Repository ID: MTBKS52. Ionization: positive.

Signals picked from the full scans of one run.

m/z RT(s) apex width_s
487.365 1022 2.4e1 8
853.468 1023 5.8e1 8
928.579 1023 3.5e1 11
399.316 1023 3.2e1 5
548.533 1023 3.0e1 6
506.462 1023 2.4e1 4
869.455 1023 1.8e1 6
514.542 1023 1.7e1 9
527.440 1023 1.7e1 4
504.446 1023 1.6e1 4
413.273 1023 5.8e1 9
146.987 1023 4.1e1 8
385.301 1023 3.1e1 8
637.649 1023 2.2e1 4
575.432 1023 1.8e1 4
539.532 1023 1.7e1 5
614.502 1024 4.6e1 6
630.604 1024 4.4e1 5
579.572 1024 4.0e1 16
593.590 1024 3.6e1 4
600.546 1024 3.4e1 6
570.603 1024 2.5e1 10
597.608 1024 2.3e1 4
689.524 1024 2.3e1 3
539.546 1024 2.0e1 5
552.552 1024 6.4e1 25
604.588 1024 6.0e1 27
554.574 1024 4.9e1 10
789.524 1024 4.7e1 4
632.612 1024 4.5e1 7
674.668 1024 3.7e1 12
588.543 1024 3.4e1 5
341.277 1024 2.6e1 4
575.534 1024 2.5e1 6
507.474 1024 2.0e1 9
511.518 1024 1.8e1 3
544.491 1024 1.6e1 4
620.622 1025 6.9e1 3
606.595 1025 6.8e1 5
586.536 1025 2.9e1 6
623.640 1025 2.8e1 6
570.478 1025 2.7e1 5
519.468 1025 2.2e1 5
129.992 1025 2.1e1 6
509.486 1025 1.8e1 6
592.585 1025 7.1e1 18
664.675 1025 4.2e1 7
419.328 1025 4.0e1 6
616.575 1025 3.6e1 5
526.534 1025 3.2e1 8
520.495 1025 2.3e1 5
484.486 1025 2.1e1 6
583.604 1025 2.0e1 7
612.534 1025 1.9e1 8
331.217 1025 1.7e1 9
1007.565 1025 1.7e1 5
536.521 1026 5.3e1 12
652.676 1026 4.8e1 7
548.527 1026 4.7e1 8
602.570 1026 4.1e1 8
603.565 1026 2.7e1 14
611.631 1026 2.3e1 6
706.718 1026 1.6e1 5
616.582 1026 3.9e1 12
560.523 1026 3.8e1 11
313.240 1026 3.2e1 11
654.604 1026 2.6e1 4
512.524 1026 2.5e1 7
357.267 1027 4.7e1 11
554.565 1027 4.5e1 6
658.628 1027 3.6e1 8
686.668 1027 3.3e1 6
551.536 1027 3.2e1 10
631.601 1027 3.1e1 9
617.586 1027 2.5e1 8
553.557 1027 2.4e1 10
542.578 1027 2.2e1 5
495.470 1027 1.7e1 4
644.615 1027 4.8e1 15
536.529 1027 4.5e1 6
419.322 1027 4.5e1 8
674.653 1027 3.8e1 4
522.505 1027 3.3e1 14
574.548 1027 3.1e1 5
487.372 1027 2.9e1 6
547.494 1027 2.6e1 10
532.490 1027 2.5e1 5
698.669 1027 2.1e1 3
580.589 1028 6.7e1 10
401.296 1028 4.1e1 15
399.314 1028 3.7e1 5
577.553 1028 3.2e1 7
705.523 1028 2.9e1 5
498.505 1028 2.7e1 8
368.402 1028 1.7e1 4
596.617 1028 6.1e1 21
648.654 1028 5.1e1 6
443.339 1028 4.7e1 10
801.567 1028 3.6e1 5
619.606 1028 3.2e1 6
102.131 1028 3.1e1 37
520.485 1028 2.9e1 4
103.959 1028 2.0e1 19
327.249 1028 1.8e1 4
528.553 1028 1.7e1 7
646.631 1029 5.3e1 20
624.644 1029 4.8e1 7
540.563 1029 4.0e1 6
844.643 1029 3.8e1 7
526.542 1029 3.1e1 4
533.369 1029 2.7e1 7
633.615 1029 2.5e1 5
523.497 1029 2.5e1 4
704.695 1029 2.3e1 5
452.412 1029 1.6e1 6
680.486 1029 7.3e1 8
564.558 1029 5.9e1 16
568.581 1029 5.3e1 16
742.513 1029 5.1e1 5
1347.904 1029 3.5e1 5
737.557 1029 3.3e1 6
273.169 1029 2.8e1 3
587.525 1029 2.6e1 4
539.552 1029 2.3e1 4
707.509 1029 2.0e1 5
105.959 1029 1.5e1 13
722.525 1030 3.5e1 4
508.481 1030 2.7e1 7
1356.954 1030 2.1e1 3
473.369 1030 1.9e1 4
563.437 1030 1.7e1 5
690.704 1030 2.8e1 6
670.624 1030 2.3e1 5
718.725 1030 1.9e1 7
441.311 1031 4.4e1 13
691.497 1031 2.1e1 5
1103.771 1031 2.0e1 4
521.489 1031 1.9e1 5
438.385 1031 1.9e1 6
420.317 1031 1.8e1 6
146.985 1032 3.9e1 13
567.576 1032 3.0e1 5
545.487 1032 2.0e1 6
523.508 1032 1.9e1 7
550.537 1032 5.1e1 26
429.311 1032 3.4e1 4
593.588 1032 3.4e1 5
702.417 1032 2.9e1 4
570.611 1032 2.3e1 4
466.429 1032 1.7e1 4
610.633 1033 5.0e1 4
662.664 1033 4.7e1 16
385.297 1033 4.2e1 10
413.282 1033 4.1e1 5
510.505 1033 3.2e1 7
506.470 1033 2.5e1 3
633.625 1033 2.3e1 12
665.684 1033 2.1e1 6
578.570 1033 6.2e1 28
648.647 1033 5.1e1 27
540.554 1033 4.9e1 13
595.610 1033 3.2e1 3
536.528 1033 3.1e1 3
535.505 1033 2.8e1 6
421.342 1033 2.8e1 7
673.627 1033 2.3e1 8
533.487 1033 1.9e1 6
538.536 1034 5.4e1 17
582.603 1034 5.2e1 15
660.654 1034 4.4e1 22
524.519 1034 3.8e1 6
265.972 1034 1.9e1 3
677.502 1034 1.9e1 3
341.950 1034 1.9e1 5
147.936 1034 1.5e1 6
590.573 1034 5.9e1 22
662.673 1034 4.4e1 6
419.322 1034 3.4e1 6
563.541 1034 3.1e1 19
520.483 1034 2.6e1 3
529.443 1034 2.0e1 4
621.425 1034 1.9e1 5
698.230 1035 6.4e1 7
685.212 1035 6.2e1 8
699.229 1035 5.0e1 5
531.408 1035 3.9e1 4
553.548 1035 2.8e1 10
484.492 1035 2.2e1 5
680.715 1035 2.0e1 4
480.450 1035 1.9e1 5
533.378 1035 1.8e1 3
643.591 1035 1.6e1 6
674.664 1035 4.1e1 9
587.515 1035 2.4e1 5
686.684 1035 2.3e1 4
689.165 1035 1.8e1 4
684.216 1036 7.4e1 7
606.604 1036 6.8e1 11
686.205 1036 4.0e1 7
217.110 1036 3.9e1 14
